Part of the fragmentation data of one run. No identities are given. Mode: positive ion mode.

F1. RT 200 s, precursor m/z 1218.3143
data:
  390.0404: 0.28
  534.0781: 0.23
  552.0952: 0.27
  714.1459: 1.00
  715.1540: 0.25
  716.1448: 0.11
  876.2034: 0.57
  877.2006: 0.26
  1039.2573: 0.17
  1218.3142: 0.55

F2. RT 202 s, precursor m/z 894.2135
data:
  348.0869: 0.14
  374.0644: 0.07
  390.0437: 0.08
  391.0425: 0.06
  408.0536: 1.00
  409.0552: 0.23
  410.0541: 0.07
  552.0930: 0.20
  714.1532: 0.08
  894.2129: 0.32

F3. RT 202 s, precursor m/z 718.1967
data:
  348.0931: 0.19
  374.0662: 0.23
  392.0766: 1.00
  393.0751: 0.22
  409.0537: 0.08
  536.1151: 0.66
  537.1180: 0.21
  538.1299: 0.10
  716.1873: 0.46
  718.1944: 0.82

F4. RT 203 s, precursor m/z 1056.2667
data:
  390.0456: 0.38
  391.0431: 0.15
  408.0542: 0.26
  534.0835: 0.42
  552.0921: 0.33
  714.1506: 1.00
  715.1505: 0.37
  716.1466: 0.15
  876.2010: 0.32
  1056.2656: 0.47

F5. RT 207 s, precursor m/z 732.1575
data:
  348.0881: 0.47
  349.0914: 0.07
  374.0662: 0.17
  390.0561: 0.14
  408.0534: 1.00
  409.0583: 0.41
  410.0552: 0.07
  552.0888: 0.09
  622.0275: 0.14
  732.1495: 0.20

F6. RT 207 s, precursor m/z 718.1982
data:
  348.0865: 0.16
  374.0700: 0.48
  392.0749: 0.69
  393.0840: 0.19
  536.1161: 1.00
  537.1259: 0.24
  624.0384: 0.11
  698.1744: 0.12
  716.1736: 0.39
  718.1940: 0.54

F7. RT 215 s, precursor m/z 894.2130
data:
  374.0684: 0.20
  390.0423: 0.30
  408.0550: 1.00
  409.0594: 0.23
  552.0953: 0.69
  553.0986: 0.22
  696.1431: 0.16
  714.1505: 0.82
  715.1553: 0.17
  894.2110: 0.61

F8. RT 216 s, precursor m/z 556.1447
data:
  348.0870: 0.48
  349.0880: 0.09
  374.0658: 0.62
  375.0688: 0.21
  376.0702: 0.03
  392.0777: 0.72
  393.0802: 0.19
  494.1090: 0.05
  554.1309: 0.19
  556.1436: 1.00

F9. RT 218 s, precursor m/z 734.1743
data:
  348.0855: 0.26
  374.0667: 0.25
  390.0428: 1.00
  391.0440: 0.18
  408.0528: 0.66
  409.0570: 0.18
  534.0842: 0.14
  552.0952: 0.21
  732.1596: 0.12
  734.1747: 0.36

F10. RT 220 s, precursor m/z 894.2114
data:
  390.0438: 0.60
  391.0481: 0.11
  552.0961: 1.00
  553.0978: 0.34
  554.0961: 0.12
  714.1462: 0.60
  715.1507: 0.33
  716.1457: 0.08
  876.1950: 0.10
  894.2122: 0.67

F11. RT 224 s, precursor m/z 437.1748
data:
  296.0826: 0.04
  336.0586: 0.04
  348.0871: 0.05
  349.0694: 0.11
  366.0954: 0.05
  378.0968: 1.00
  379.0982: 0.14
  385.8507: 0.04
  420.1424: 0.32
  421.1507: 0.05

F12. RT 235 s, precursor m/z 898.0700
data:
  277.0452: 1.00
  278.0483: 0.11
  310.1358: 0.07
  387.9930: 0.07
  452.8215: 0.06
  469.1951: 0.07
  476.0340: 0.06
  528.1303: 0.08
  605.3508: 0.07
  644.0096: 0.28

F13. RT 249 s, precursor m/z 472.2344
data:
  110.0716: 0.03
  182.0972: 0.13
  183.1025: 1.00
  184.1057: 0.17
  469.2934: 0.04

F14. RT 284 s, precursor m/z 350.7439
data:
  229.0509: 0.08
  275.0706: 0.07
  287.0683: 0.10
  302.0756: 0.11
  305.1006: 0.07
  321.0721: 0.10
  329.0696: 0.11
  330.0772: 0.08
  348.0864: 1.00
  349.0874: 0.21

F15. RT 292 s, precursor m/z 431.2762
data:
  151.0046: 0.07
  188.1459: 0.06
  213.1608: 0.05
  229.1413: 0.07
  252.1820: 0.09
  281.0295: 0.05
  324.2766: 0.06
  331.2189: 0.05
  429.2491: 0.14
  431.2748: 1.00

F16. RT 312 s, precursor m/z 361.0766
data:
  302.0811: 0.07
  304.0944: 0.05
  330.0742: 0.06
  348.0865: 1.00
  349.0903: 0.13
  361.0737: 0.05

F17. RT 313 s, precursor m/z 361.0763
data:
  274.0835: 0.03
  287.0854: 0.03
  302.0862: 0.08
  304.0980: 0.12
  328.0565: 0.06
  330.0743: 0.12
  346.0671: 0.03
  348.0858: 1.00
  349.0905: 0.24
  361.0773: 0.05

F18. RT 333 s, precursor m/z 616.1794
data:
  140.0691: 0.03
  468.6729: 0.03
  502.2757: 0.03
  555.1674: 0.02
  557.1625: 0.43
  557.2236: 0.03
  558.1700: 0.17
  559.1761: 0.04
  614.1718: 0.04
  616.1759: 1.00

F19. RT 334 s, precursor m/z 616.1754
data:
  498.1514: 0.02
  499.1486: 0.01
  524.2969: 0.01
  555.1715: 0.03
  557.1652: 0.39
  558.1678: 0.16
  559.1674: 0.03
  598.1716: 0.01
  614.1833: 0.07
  616.1760: 1.00

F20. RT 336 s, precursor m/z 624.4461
data:
  477.9885: 0.05
  540.0060: 0.13
  558.0170: 0.03
  622.0281: 1.00

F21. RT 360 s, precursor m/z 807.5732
data:
  120.0789: 0.14
  129.1004: 0.10
  136.0714: 0.10
  138.0561: 0.10
  140.0667: 0.09
  413.2675: 1.00
  414.2704: 0.47
  415.2823: 0.61
  416.2862: 0.38
  433.3094: 0.13

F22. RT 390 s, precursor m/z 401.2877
data:
  115.9635: 0.05
  117.9571: 0.09
  133.9732: 0.06
  190.9905: 0.04
  296.2943: 0.62
  297.2980: 0.24
  311.9442: 0.04
  348.0048: 0.04
  382.2711: 0.10
  401.2878: 1.00

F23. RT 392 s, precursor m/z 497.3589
data:
  104.1058: 0.09
  124.9999: 0.07
  184.0729: 1.00
  185.0757: 0.06
  313.2732: 0.03
  478.3266: 0.05
  497.3581: 0.16

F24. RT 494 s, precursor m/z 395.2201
data:
  116.9720: 0.28
  170.9939: 0.40
  173.0103: 0.27
  174.9888: 0.88
  176.9840: 0.37
  177.0079: 0.26
  185.0102: 0.33
  189.0061: 1.00
  191.0022: 0.36
  199.0225: 0.25

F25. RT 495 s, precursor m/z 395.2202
data:
  148.9617: 0.39
  170.9948: 0.35
  173.0090: 0.35
  174.9900: 0.80
  176.9865: 0.36
  177.0031: 0.34
  185.0100: 0.39
  189.0058: 1.00
  199.0257: 0.47
  203.0229: 0.33

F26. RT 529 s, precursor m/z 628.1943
data:
  167.0561: 0.18
  223.0644: 0.58
  225.0433: 0.47
  285.0109: 0.48
  299.0617: 0.64
  303.0212: 0.22
  355.0705: 1.00
  356.0663: 0.27
  359.0312: 0.20
  371.1022: 0.22

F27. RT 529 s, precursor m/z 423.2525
data:
  157.0148: 0.26
  173.0113: 0.27
  174.9902: 1.00
  176.9868: 0.56
  177.0056: 0.53
  185.0102: 0.43
  189.0058: 0.88
  191.0007: 0.31
  195.0675: 0.25
  203.0182: 0.26

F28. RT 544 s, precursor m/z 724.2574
data:
  415.1074: 0.04
  667.2043: 0.06
  669.1991: 0.03
  683.2331: 1.00
  684.2354: 0.39
  685.2274: 0.42
  686.2316: 0.16
  724.2581: 0.04

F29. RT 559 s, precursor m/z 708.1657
data:
  187.0910: 0.10
  225.0608: 0.19
  285.8268: 0.10
  299.0597: 0.15
  300.0727: 0.16
  302.0688: 0.21
  344.0150: 0.11
  362.0374: 0.13
  622.0333: 0.10
  708.1668: 1.00

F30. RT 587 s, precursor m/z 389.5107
data:
  106.0675: 0.44
  175.1074: 0.30
  184.8917: 0.48
  204.9497: 0.40
  206.0979: 0.37
  215.1285: 0.29
  225.0406: 0.48
  387.2302: 1.00

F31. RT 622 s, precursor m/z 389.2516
data:
  179.9748: 0.06
  198.9893: 0.04
  230.9374: 0.04
  273.1585: 0.04
  279.1349: 0.05
  303.8202: 0.06
  305.1408: 0.05
  358.1577: 0.05
  387.2365: 0.31
  389.2506: 1.00

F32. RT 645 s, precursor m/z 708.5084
data:
  439.2030: 0.17
  495.2667: 0.64
  496.2657: 0.26
  551.3275: 1.00
  552.3297: 0.35
  607.3877: 0.76
  608.3911: 0.45
  663.4523: 0.60
  664.4597: 0.37
  665.4666: 0.09

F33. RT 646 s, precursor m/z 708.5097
data:
  439.2039: 0.21
  495.2642: 1.00
  496.2661: 0.25
  551.3297: 0.97
  552.3301: 0.38
  553.3316: 0.07
  607.3906: 0.91
  608.3964: 0.38
  663.4545: 0.60
  664.4519: 0.21

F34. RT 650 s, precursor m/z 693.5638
data:
  132.9849: 0.06
  190.8990: 0.09
  196.8640: 0.12
  200.8550: 0.06
  208.9101: 0.07
  266.1299: 0.06
  353.2719: 0.08
  395.1112: 0.06
  639.0256: 0.07
  693.5610: 1.00

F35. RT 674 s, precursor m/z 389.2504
data:
  132.9927: 0.05
  133.1009: 0.05
  142.8961: 0.05
  162.0207: 0.05
  202.1163: 0.06
  224.0546: 0.06
  387.1901: 0.06
  387.2440: 0.22
  387.2750: 0.22
  389.2515: 1.00

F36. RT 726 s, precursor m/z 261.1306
data:
  103.9520: 0.04
  110.0620: 0.05
  148.1142: 0.04
  149.0868: 0.04
  156.1034: 0.04
  160.0904: 0.11
  188.1117: 0.04
  202.1073: 0.04
  259.1899: 0.05
  261.1306: 1.00

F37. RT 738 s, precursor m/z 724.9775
data:
  582.0140: 0.11
  602.0220: 0.09
  663.9422: 0.05
  681.9548: 0.12
  683.9478: 0.23
  701.9604: 1.00
  702.9572: 0.12
  703.9581: 0.47
  711.9565: 0.17
  713.9526: 0.05

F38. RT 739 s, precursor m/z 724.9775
data:
  582.0167: 0.10
  602.0215: 0.06
  681.9557: 0.09
  683.9505: 0.23
  685.9493: 0.06
  701.9617: 1.00
  702.9629: 0.13
  703.9593: 0.46
  711.9587: 0.11
  713.9574: 0.06

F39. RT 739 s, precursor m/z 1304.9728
data:
  683.9537: 0.16
  685.9464: 0.07
  701.9620: 1.00
  702.9631: 0.12
  703.9569: 0.39
  704.9556: 0.04
  711.9564: 0.13
  713.9563: 0.04
  1304.9755: 0.16

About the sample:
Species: Mus musculus
Mass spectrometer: impact
Study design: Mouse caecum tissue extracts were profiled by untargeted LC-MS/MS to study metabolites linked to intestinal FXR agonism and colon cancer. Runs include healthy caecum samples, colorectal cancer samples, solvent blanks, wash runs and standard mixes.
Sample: material: caecum tissue; health: healthy; method: C18 RP-UHPLC, Bruker Maxis Impact, positive ESI; extract: methanol-water (1:1)
Title: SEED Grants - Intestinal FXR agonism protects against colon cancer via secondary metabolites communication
